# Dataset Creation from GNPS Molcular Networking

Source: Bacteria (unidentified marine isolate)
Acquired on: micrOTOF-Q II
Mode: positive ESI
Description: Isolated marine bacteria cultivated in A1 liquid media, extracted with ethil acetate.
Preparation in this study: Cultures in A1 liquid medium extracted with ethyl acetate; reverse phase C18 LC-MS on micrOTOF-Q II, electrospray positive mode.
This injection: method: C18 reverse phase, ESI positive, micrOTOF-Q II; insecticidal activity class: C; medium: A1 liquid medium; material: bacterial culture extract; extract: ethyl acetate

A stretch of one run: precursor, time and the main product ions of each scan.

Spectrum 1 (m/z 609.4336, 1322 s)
mzs: [270.0182,294.2015,304.1483,329.1284,338.2622,353.2167,365.2568,366.2581,380.1426,397.2572,473.2140,505.3048,546.3232,564.3549,580.4153,593.1907,606.3321,607.3743]
intensities: [344,312,555,296,312,460,507,999,322,365,344,412,444,602,333,312,301,634]

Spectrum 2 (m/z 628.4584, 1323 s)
mzs: [107.0816,254.3163,278.1777,283.1837,315.1873,326.2559,330.1917,345.1623,361.3071,371.2364,389.2375,415.2488,425.2763,595.3408,611.4173,626.2470,626.4567,628.4539]
intensities: [263,211,197,200,277,232,263,211,270,200,252,183,204,259,287,456,294,999]

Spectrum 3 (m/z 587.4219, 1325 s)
mzs: [109.0959,130.0399,267.2653,271.2451,277.0967,292.2246,316.1281,317.2227,321.1224,350.2463,353.1964,409.2231,411.3294,459.2697,525.2827,537.2946,568.3456,585.3690]
intensities: [766,999,525,457,844,750,474,474,448,474,586,568,611,654,491,491,637,689]

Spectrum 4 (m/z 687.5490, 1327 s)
mzs: [121.0997,326.2668,327.2700,328.2735,344.2773,345.2811]
intensities: [38,999,210,21,393,92]

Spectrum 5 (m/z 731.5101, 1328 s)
mzs: [291.2154,326.2684,344.2722,349.2494,366.2572,367.2589,386.2918,388.2418,389.2426,390.2424,407.2924,523.3961,715.5177,716.5091,731.5081]
intensities: [59,43,46,34,49,23,25,999,264,48,29,26,116,43,41]

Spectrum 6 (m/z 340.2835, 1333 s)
mzs: [91.0438,96.0740,105.0608,120.8725,121.0937,127.0832,132.0820,135.1153,235.0761,269.2365,279.1848,281.2630,294.2437,307.2411,321.2056,323.2335,338.1838,338.3788]
intensities: [269,404,269,326,269,269,369,312,276,326,425,376,999,290,276,326,383,659]

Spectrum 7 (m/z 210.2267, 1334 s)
mzs: [96.0725,102.9239,103.0455,106.0675,108.1088,110.0572,115.0551,119.0754,123.1246,140.0618,169.0702]
intensities: [542,53,165,370,311,225,999,344,318,311,179]

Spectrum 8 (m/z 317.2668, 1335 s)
mzs: [105.0947,106.0289,107.0534,109.0343,113.0520,121.0482,122.0845,152.0891,155.0763,254.0803,255.2234,270.2454,271.2361,277.1300,282.1610,283.2172,301.2052,315.3350]
intensities: [917,672,868,623,623,770,819,819,753,590,606,672,999,753,574,655,803,721]

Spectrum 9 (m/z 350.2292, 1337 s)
mzs: [89.0520,95.0827,107.0819,117.0691,134.1128,140.0639,258.2199,259.1293,275.1681,292.2989,295.1298,306.2055,315.2273,318.2368,333.2061,333.3549,335.2680,350.2332]
intensities: [102,115,164,184,125,105,120,125,107,107,115,105,100,130,127,105,262,999]

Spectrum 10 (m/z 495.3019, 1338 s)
mzs: [126.0329,130.0373,267.2635,283.1104,293.1982,294.1183,299.2569,317.2656,339.2801,354.1591,382.2172,385.8068,413.3192,414.3156,415.3063,477.3058,493.2843,495.3036]
intensities: [32,122,30,31,33,36,214,71,32,74,51,31,69,54,29,42,63,999]

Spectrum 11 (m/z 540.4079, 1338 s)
mzs: [105.0636,107.0729,133.0900,157.1208,292.0587,292.2279,376.1736,383.1671,408.1475,449.2437,477.3248,481.2186,482.0954,523.3723,524.3604,525.2424,537.2910,538.3033]
intensities: [410,417,976,723,999,388,358,358,626,395,500,604,529,596,388,447,358,902]

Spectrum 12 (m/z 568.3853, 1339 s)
mzs: [133.0910,265.1780,283.1640,287.1756,307.1750,322.1450,327.2065,340.0920,353.2099,371.2305,416.2528,459.2656,547.3032,551.3104,565.2964,566.3511,566.4643,568.3840]
intensities: [966,561,611,504,479,471,520,479,843,751,553,843,578,595,528,751,545,999]

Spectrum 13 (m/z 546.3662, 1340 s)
mzs: [105.0833,113.0645,130.0332,273.1364,280.1469,308.1491,321.2149,371.2095,387.2165,415.2433,459.2698,477.2900,482.3728,495.3074,523.3679,543.4589,544.2917,544.4630]
intensities: [651,535,553,651,508,758,500,999,508,616,669,562,642,624,517,651,937,678]

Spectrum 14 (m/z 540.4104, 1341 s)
mzs: [109.1236,115.0645,157.1121,292.0517,297.0426,316.1214,341.2176,349.2426,367.2593,409.1057,417.2891,419.1895,458.2881,506.2894,520.3171,523.3873,525.4103,538.3132]
intensities: [272,323,248,768,180,180,200,204,245,187,231,184,190,221,255,897,228,999]

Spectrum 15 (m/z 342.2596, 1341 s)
mzs: [91.0478,95.0927,98.9789,124.1177,131.0879,133.0994,139.0707,144.0569,265.2090,268.2277,294.2353,295.2312,302.1644,307.2051,313.1856,323.2771,326.2642,342.2603]
intensities: [273,273,286,318,305,454,286,292,286,694,999,675,350,325,292,318,480,792]

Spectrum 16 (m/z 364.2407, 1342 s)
mzs: [95.0778,105.0610,120.0831,265.1610,287.2303,299.2224,305.1960,309.1445,310.1494,318.1199,325.1776,344.0945,344.2047,348.2497,349.2198,360.1289,362.3105,364.2385]
intensities: [45,36,54,36,58,34,38,35,31,37,36,35,43,35,55,32,64,999]

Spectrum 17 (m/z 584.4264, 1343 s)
mzs: [91.0545,121.1080,287.2066,303.2090,309.2059,428.2646,473.1123,485.2870,496.7359,502.2387,523.3300,542.2112,553.3687,569.2090,581.3948,581.8123,582.3376,584.4348]
intensities: [288,282,300,288,323,288,429,411,335,323,400,288,288,347,447,311,476,999]

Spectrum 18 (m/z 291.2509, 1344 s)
mzs: [103.0522,106.0592,107.0804,108.9535,109.0214,115.9665,119.0985,122.0760,124.0826,125.0915,129.0672,131.1231,205.9628,212.8032,275.1621,276.2525,280.1547,289.1933]
intensities: [936,749,874,333,999,624,583,291,395,770,520,375,333,395,437,666,562,562]

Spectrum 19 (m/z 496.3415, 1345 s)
mzs: [95.0827,104.1054,121.0985,124.9930,130.0443,158.0585,299.2553,300.1056,300.2589,301.2586,317.2621,323.0774,413.3145,441.3310,460.2891,477.3483,481.1883,494.2242]
intensities: [149,312,60,111,214,67,999,79,146,118,245,64,68,97,87,66,68,62]

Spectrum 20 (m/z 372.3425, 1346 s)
mzs: [95.0793,106.0790,189.2369,226.9253,292.3030,310.3107,311.2903,312.2906,317.2565,324.3254,325.3262,326.3296,332.1898,352.3144,355.1867,361.0663,370.3876,372.3392]
intensities: [63,90,41,45,77,66,332,132,70,95,154,73,62,69,43,43,394,999]

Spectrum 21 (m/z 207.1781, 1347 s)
mzs: [91.0451,93.0643,95.0805,98.9143,103.0511,104.0497,105.0666,106.0705,107.0645,108.0878,109.0638,109.1148,118.0718,119.1109,120.0843,121.0886,123.0779,124.0835]
intensities: [168,332,206,50,267,99,351,122,366,187,248,183,202,179,69,114,999,130]

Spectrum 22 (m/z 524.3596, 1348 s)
mzs: [98.9853,105.0625,283.1716,302.1623,309.1888,327.2039,335.2510,371.2317,379.2363,397.2521,415.2634,459.2807,476.3077,487.3157,503.3259,508.2712,509.2294,522.3434]
intensities: [210,304,220,197,521,314,230,204,241,274,197,528,207,328,311,277,207,999]

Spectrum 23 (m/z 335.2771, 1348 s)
mzs: [105.0671,111.0730,117.0739,120.0738,200.0234,270.1699,273.1249,273.2156,281.2750,301.1964,316.2038,318.2091,319.1206,319.2723,320.2870,329.1939,333.2172,333.3167]
intensities: [753,553,476,738,399,399,476,507,738,538,584,476,630,568,369,692,768,999]

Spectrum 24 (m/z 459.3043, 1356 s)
mzs: [98.9790,118.0885,146.1188,186.1560,314.1929,314.3481,315.1981,316.2031,345.2328,399.2836,400.2953,427.2731,440.2847,457.3379]
intensities: [51,20,29,38,999,21,151,22,42,535,81,24,22,95]

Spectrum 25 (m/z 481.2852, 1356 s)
mzs: [98.9816,105.0664,109.1037,161.1266,283.1761,303.2253,327.2864,338.2081,393.3064,411.3209,412.3296,429.3275,430.3287,448.2629,463.2974,465.2694,479.3169,481.2856]
intensities: [38,12,13,10,14,9,9,9,12,218,47,108,28,11,17,16,21,999]

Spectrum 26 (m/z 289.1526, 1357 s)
mzs: [91.0464,99.0435,100.9823,115.0520,123.1211,133.0826,143.9074,156.0984,269.2535,270.2707,274.1040,280.0833,284.1352,289.1555]
intensities: [163,155,125,230,33,150,38,33,167,121,96,209,188,999]

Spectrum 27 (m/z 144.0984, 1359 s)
mzs: [112.0216,114.0040,115.0213]
intensities: [999,327,512]

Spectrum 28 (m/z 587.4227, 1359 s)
mzs: [97.0945,98.9802,109.0950,265.1678,289.1579,309.1886,318.2301,319.2151,320.2186,321.2339,322.1879,323.2365,355.3265,371.2183,397.2323,503.3065,571.2958,585.2809]
intensities: [199,598,236,197,180,409,185,935,288,999,190,308,236,214,170,204,192,187]

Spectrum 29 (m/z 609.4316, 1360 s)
mzs: [98.9803,109.1034,267.1716,280.2586,308.2958,311.2867,326.2678,327.2707,328.2542,341.2532,342.1484,342.2588,343.2223,344.2802,345.2683,355.3192,366.2668,607.2961]
intensities: [577,22,63,22,49,31,999,207,29,34,21,65,80,178,49,36,39,22]

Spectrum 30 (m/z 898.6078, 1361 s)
mzs: [111.1217,311.3673,326.2765,337.2251,358.0993,361.2070,362.1726,404.2175,427.2917,430.3915,457.0690,483.2517,487.3214,557.2819,558.2599,560.2785,851.6821,882.6285]
intensities: [437,458,437,375,406,458,395,437,406,448,364,364,448,427,999,406,395,375]

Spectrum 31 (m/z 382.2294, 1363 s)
mzs: [98.0667,98.9747,106.0703,109.0234,111.0657,136.0121,229.1083,290.1880,291.2049,308.1803,311.2017,321.2039,340.2054,340.3585,347.1741,363.2891,366.2845,380.3291]
intensities: [232,339,303,351,268,303,244,291,256,291,303,541,268,244,238,250,345,999]

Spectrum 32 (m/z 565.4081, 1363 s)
mzs: [98.9796,112.0447,265.1487,280.2013,283.1696,296.2582,300.1139,310.2615,314.2112,348.7318,357.1680,397.2342,399.2838,442.2623,445.2797,460.2893,547.3041,563.4300]
intensities: [999,261,400,297,419,338,257,310,274,292,391,356,324,274,274,382,481,347]

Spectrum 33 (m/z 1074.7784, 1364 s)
mzs: [388.2411,389.2441,390.2492,731.5096,732.5134,733.5106]
intensities: [999,214,32,638,304,72]

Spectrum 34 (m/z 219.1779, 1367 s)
mzs: [91.0482,92.0529,93.0656,95.0411,102.0409,103.0493,105.0673,107.0854,109.0624,111.0729,115.0566,117.0655,119.0751,121.0643,122.0686,135.0793,136.0871,145.0969]
intensities: [999,132,182,73,140,171,307,227,336,78,555,115,80,826,114,383,121,133]

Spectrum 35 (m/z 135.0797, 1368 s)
mzs: [91.0511]
intensities: [999]

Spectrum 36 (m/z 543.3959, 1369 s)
mzs: [109.0993,215.1632,279.1780,287.1777,289.1622,301.2109,309.1857,353.2181,354.2114,367.2755,388.2321,393.2111,396.2784,503.3030,509.3218,524.3834,540.4328,541.3373]
intensities: [731,339,577,315,529,363,529,428,613,345,642,392,357,488,345,392,375,999]

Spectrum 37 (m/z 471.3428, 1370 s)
mzs: [98.9785,111.0339,205.1299,267.1610,268.1686,313.1704,322.1933,326.1992,331.1840,359.2415,367.2368,388.2298,390.2362,395.2614,400.2823,436.3019,456.4184,469.2673]
intensities: [695,469,469,495,504,443,504,764,426,426,504,964,434,487,678,530,504,999]

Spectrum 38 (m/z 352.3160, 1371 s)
mzs: [98.9767,108.0885,115.0681,123.0695,259.2093,270.2422,292.3014,293.2919,294.2319,311.1819,322.2213,332.2471,334.3080,335.2657,338.2681,350.1702,350.2706,350.3446]
intensities: [98,96,98,101,92,229,999,265,122,90,83,101,139,193,141,94,86,92]

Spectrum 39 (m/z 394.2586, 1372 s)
mzs: [98.9838,101.0081,101.0937,152.0758,181.0216,274.1413,276.2516,279.1867,311.2393,318.0839,352.2048,357.2484,370.1104,377.2661,381.2114,388.3042,392.3121,394.2573]
intensities: [24,33,24,23,22,21,20,31,37,20,20,27,20,33,27,21,625,999]

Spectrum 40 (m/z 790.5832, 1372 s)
mzs: [291.2283,321.2742,349.2572,388.2303,392.3200,394.2916,407.2958,448.2081,451.2244,465.3263,501.3046,523.3727,524.2245,615.4495,773.5438,774.5476,775.5322,790.5823]
intensities: [56,48,154,53,67,93,129,64,67,66,61,85,68,49,201,133,68,999]

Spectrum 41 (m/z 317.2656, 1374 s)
mzs: [91.0465,92.0542,102.0503,117.0602,121.0487,128.0539,130.0672,135.0503,259.1965,260.9132,267.2076,279.2520,289.1655,294.0383,299.2443,300.2526,301.1850,302.0886]
intensities: [245,333,232,295,302,270,213,490,232,226,314,176,258,251,999,289,207,264]

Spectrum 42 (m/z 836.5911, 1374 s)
mzs: [317.2659,326.2809,337.2141,344.2736,355.2182,394.2657,403.3087,414.3162,435.3130,457.2524,467.2715,496.2483,496.3487,501.2985,508.2075,819.5915,820.5766,836.5899]
intensities: [371,160,133,228,199,187,145,157,216,157,160,169,140,201,133,172,432,999]

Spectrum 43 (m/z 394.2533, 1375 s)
mzs: [95.0816,98.0938,107.0812,127.0402,280.2027,287.1618,296.2180,338.3361,346.3083,351.1038,358.2681,364.2173,366.2712,375.1826,375.2831,378.3068,379.2185,392.3062]
intensities: [212,252,230,203,217,212,212,208,225,230,358,190,203,234,239,482,217,999]

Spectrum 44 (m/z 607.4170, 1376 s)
mzs: [98.9792,109.1034,115.0606,133.0807,283.1950,299.1889,307.1346,307.2596,308.2549,309.1875,309.2585,319.2168,321.2475,326.2634,353.2116,463.1496,521.2860,575.3032]
intensities: [234,177,215,156,175,168,180,999,184,175,172,184,187,354,182,156,175,151]

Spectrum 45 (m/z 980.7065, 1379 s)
mzs: [165.1046,318.2744,366.2563,408.1033,473.1935,481.2821,501.3145,522.2708,534.2402,535.2982,542.3052,552.2971,556.2751,706.1490,733.3723,747.4220,964.6922,980.7094]
intensities: [144,148,144,144,141,151,141,148,148,159,177,141,141,141,155,188,180,999]

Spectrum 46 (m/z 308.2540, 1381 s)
mzs: [91.0546,96.0403,98.9845,105.0695,107.0478,119.0818,151.1092,163.1118,194.2231,269.1902,273.2318,275.1937,282.1292,288.2461,293.2130,305.2127,306.2479,308.2534]
intensities: [66,57,55,91,105,57,71,68,40,52,39,125,45,54,51,59,72,999]

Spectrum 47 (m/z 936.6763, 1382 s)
mzs: [109.0972,333.1303,336.0103,371.1054,391.2293,395.1117,439.2674,460.1902,460.3271,484.3148,500.2712,501.3205,502.2827,532.2162,551.3399,636.2940,731.4067,921.6367]
intensities: [606,438,427,471,438,494,517,483,584,741,561,752,471,505,438,584,449,999]

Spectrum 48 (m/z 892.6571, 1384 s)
mzs: [103.0722,123.1221,284.1400,299.2568,333.0558,337.1192,347.1923,363.2488,367.1681,410.3842,440.1210,449.3537,483.2646,523.3925,531.3768,578.2194,732.4644,877.6104]
intensities: [928,678,678,731,678,714,803,981,696,678,803,785,999,731,892,731,874,963]

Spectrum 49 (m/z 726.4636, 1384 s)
mzs: [99.0757,111.1070,271.1885,291.1093,309.1256,310.1262,365.3053,366.3183,383.3285,384.3336,385.3268,392.2191,439.2505,470.2429,501.2915,538.4732,557.4149,723.5149]
intensities: [60,54,34,39,99,39,135,62,999,255,57,41,35,35,43,35,48,72]

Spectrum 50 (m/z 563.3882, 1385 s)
mzs: [109.1045,134.1003,263.2318,277.1359,284.1195,291.2605,298.3433,307.2589,308.2510,332.1919,360.2568,378.2378,395.2950,461.2919,505.3087,506.3096,530.1801,545.3506]
intensities: [391,405,427,500,514,500,709,999,876,615,463,391,384,412,420,478,405,673]

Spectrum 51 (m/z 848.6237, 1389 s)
mzs: [331.2541,339.1818,355.3195,394.3414,395.3259,413.3286,421.2619,423.2895,424.2586,424.9666,532.1415,795.5381,804.2443,813.5883,814.5853,831.5770,833.6217,848.6266]
intensities: [248,238,275,491,254,439,248,243,270,291,565,291,328,301,613,285,264,999]

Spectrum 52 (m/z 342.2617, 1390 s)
mzs: [91.0474,95.0752,109.1044,111.1154,112.0726,117.0660,119.0917,123.1119,266.2803,268.2212,293.2064,308.0655,308.2923,309.2951,324.2392,326.2664,340.3744,342.2590]
intensities: [345,337,233,233,160,281,146,174,272,140,157,177,999,168,143,502,213,303]

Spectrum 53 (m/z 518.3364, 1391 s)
mzs: [270.0675,288.0811,291.2393,366.2827,367.2735,380.2932,381.2963,389.2773,394.3103,395.3166,396.3199,440.3468,454.3261,455.3338,482.3640,483.3570,516.3107,518.3361]
intensities: [24,31,23,65,20,188,42,55,126,50,34,24,97,34,115,47,37,999]

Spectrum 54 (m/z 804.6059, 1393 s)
mzs: [117.0843,309.1895,355.2177,380.2644,394.3221,395.3427,402.2555,403.2408,515.2970,523.3193,603.1227,769.5422,769.7260,770.5731,771.5378,787.5637,788.5789,804.5961]
intensities: [101,108,71,150,250,154,115,70,108,79,70,97,69,241,104,186,130,999]

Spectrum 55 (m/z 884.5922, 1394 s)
mzs: [93.0672,270.0348,291.2477,348.1317,367.2828,429.2751,451.1967,460.2913,515.2737,528.3389,529.2872,530.3463,532.6680,544.3322,597.3580,691.3801,744.3426,745.3912]
intensities: [709,677,693,660,644,612,741,693,999,725,999,693,725,967,838,644,628,677]

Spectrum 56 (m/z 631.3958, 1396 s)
mzs: [105.0657,106.0613,107.0850,117.0792,121.0602,129.0639,280.1641,291.2389,318.2339,327.1896,341.2036,351.2901,353.2072,380.2587,413.3428,628.3027,629.3259,629.5386]
intensities: [999,113,78,82,75,60,70,71,60,66,112,74,90,63,67,67,105,62]

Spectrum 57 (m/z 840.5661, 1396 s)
mzs: [133.0773,135.1085,353.2220,382.2805,398.1748,402.2567,449.3080,484.3343,485.2240,520.1741,578.8550,619.5505,678.4083,707.4068,823.5236,824.5524,825.5692,840.5707]
intensities: [152,149,193,149,141,185,170,138,170,149,149,155,141,161,188,606,252,999]

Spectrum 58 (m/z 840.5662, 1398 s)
mzs: [133.0923,136.0387,142.9280,268.1451,293.1815,317.2905,336.2346,379.2577,383.3181,385.1608,444.0311,452.3167,485.8558,529.3367,727.4264,824.5421,825.5321,840.5602]
intensities: [127,106,97,119,106,114,152,97,102,102,110,102,112,138,108,262,205,999]

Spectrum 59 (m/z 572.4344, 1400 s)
mzs: [118.0893,133.0830,265.1671,273.2329,305.2097,327.1909,415.2482,416.2568,467.3538,468.3563,511.3759,553.4095,555.3998,556.4213,557.4108,570.3126,570.5126,572.4263]
intensities: [67,150,68,91,72,119,612,75,69,66,88,57,999,181,104,122,58,784]

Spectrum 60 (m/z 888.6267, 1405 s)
mzs: [107.0764,316.1316,355.2638,357.1071,364.1516,365.1691,366.3607,396.1595,415.2332,431.2677,481.8938,497.3362,523.3641,556.3046,561.2909,573.0630,613.9147,705.4095]
intensities: [916,833,999,633,616,699,599,682,766,599,616,649,666,799,882,766,749,699]

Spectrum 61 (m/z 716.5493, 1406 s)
mzs: [335.2044,355.3164,358.2622,363.1776,406.2476,455.3068,461.3742,569.3981,577.5139,637.4756,681.4961,682.5109,699.5200,700.5347,701.5351,714.3824,714.5510,716.5482]
intensities: [73,77,195,77,74,79,89,85,90,97,403,221,147,102,84,87,200,999]

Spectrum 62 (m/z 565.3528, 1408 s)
mzs: [103.0569,105.0680,106.0702,119.0504,121.0589,269.1461,287.1238,289.1490,291.1826,293.1914,294.1936,299.1730,309.1969,313.1873,355.2649,373.2103]
intensities: [32,999,111,32,21,32,70,39,34,23,23,29,22,33,25,46]

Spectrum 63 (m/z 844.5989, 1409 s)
mzs: [100.0760,272.1599,307.2639,308.2665,309.2133,343.2153,355.2667,390.2491,401.1032,421.2247,440.2305,467.3112,501.2310,515.2673,634.3892,699.3824,809.5574,810.5742]
intensities: [231,241,999,664,236,344,261,221,226,256,251,266,236,231,226,246,379,300]

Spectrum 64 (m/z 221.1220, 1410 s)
mzs: [91.0482,103.0513,104.0478,105.0644,106.0792,107.0798,115.0561,116.0523,117.0664,120.0601,121.0754,122.0577,133.0959,137.0658,146.0662,149.0524,165.0599,179.1276]
intensities: [259,410,340,769,120,184,624,291,999,123,246,103,162,145,213,213,281,184]

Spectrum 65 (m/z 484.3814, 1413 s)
mzs: [117.0897,133.0848,134.0856,273.2387,283.1805,291.2532,327.2047,328.2059,335.2740,347.2031,379.3093,380.3032,423.3361,467.3544,468.3568,469.3608,482.2930,484.3771]
intensities: [102,182,45,112,28,38,435,58,55,32,33,35,119,999,262,75,40,72]

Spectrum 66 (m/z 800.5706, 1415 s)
mzs: [307.2639,308.2615,356.2497,357.2534,373.2713,374.2859,381.2573,402.2510,410.1979,427.3153,445.2546,446.2754,455.2289,505.2977,515.2830,764.5246,765.5199,766.5273]
intensities: [551,547,584,248,197,245,221,999,177,187,258,302,177,217,187,234,523,635]

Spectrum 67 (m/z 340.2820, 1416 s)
mzs: [91.0546,93.0683,95.0785,107.0786,111.0745,121.1097,122.1019,253.0747,262.2526,265.2476,266.2516,280.2422,294.2845,299.1497,322.2556,323.1116,323.2397,340.2827]
intensities: [134,90,242,105,117,215,79,89,204,474,139,85,149,214,102,94,84,999]

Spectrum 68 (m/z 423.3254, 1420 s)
mzs: [91.0588,105.0694,113.0635,119.0822,259.1069,267.1763,295.1780,341.2665,341.7213,355.0391,363.2001,374.2162,376.3354,386.2693,405.3128,406.3333,407.3246,421.1994]
intensities: [970,956,753,898,854,724,565,579,738,608,594,565,710,695,623,999,738,854]

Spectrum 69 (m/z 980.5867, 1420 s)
mzs: [91.0515,103.0639,105.0667,106.0716,121.0537,131.0773,343.1871,374.2190,381.2928,400.1834,402.2624,501.1977,563.3636,626.2334,627.4341,963.5439,965.5941,980.5873]
intensities: [84,80,933,130,123,83,95,130,97,80,225,106,84,84,89,81,172,999]

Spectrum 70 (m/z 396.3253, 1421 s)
mzs: [95.0851,133.0820,141.1627,273.2386,291.2310,307.2074,315.3429,335.2771,339.1772,352.1836,377.3044,378.2079,379.3033,380.1837,380.3118,381.3024,394.3076,396.3210]
intensities: [23,145,27,76,36,28,33,37,24,30,24,24,999,24,232,36,26,29]

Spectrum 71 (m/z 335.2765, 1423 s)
mzs: [89.0583,91.0426,100.0251,109.0695,125.1258,131.0858,133.0818,134.0902,261.1846,285.2458,298.2410,301.1454,316.2344,317.0363,319.2680,320.2947,333.1917,333.3438]
intensities: [434,999,554,630,391,554,977,510,500,434,489,413,456,489,467,586,478,413]

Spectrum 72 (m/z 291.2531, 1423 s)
mzs: [91.0482,95.0436,95.0812,99.0469,100.8594,103.0435,105.0620,109.0986,125.0931,133.9713,151.0840,154.0996,261.2069,271.1418,289.2396]
intensities: [184,736,657,500,302,197,92,434,381,999,657,250,289,565,486]

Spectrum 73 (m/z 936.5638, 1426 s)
mzs: [105.0660,106.0704,117.0895,270.0529,344.2746,364.2460,374.2127,499.1405,500.9301,534.1557,541.2957,591.3052,597.1683,630.3547,835.8311,853.5820,920.5499,922.4387]
intensities: [871,999,87,76,111,80,78,81,81,78,109,81,83,83,95,80,142,87]

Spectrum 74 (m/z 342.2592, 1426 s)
mzs: [95.0810,96.0798,107.0808,109.1124,111.1195,119.0808,121.0997,123.0503,123.1216,165.1163,239.2308,267.2253,268.2282,280.1430,281.1500,296.2425,340.1850,342.2578]
intensities: [630,129,228,301,200,205,143,127,197,120,197,999,381,557,157,120,277,491]
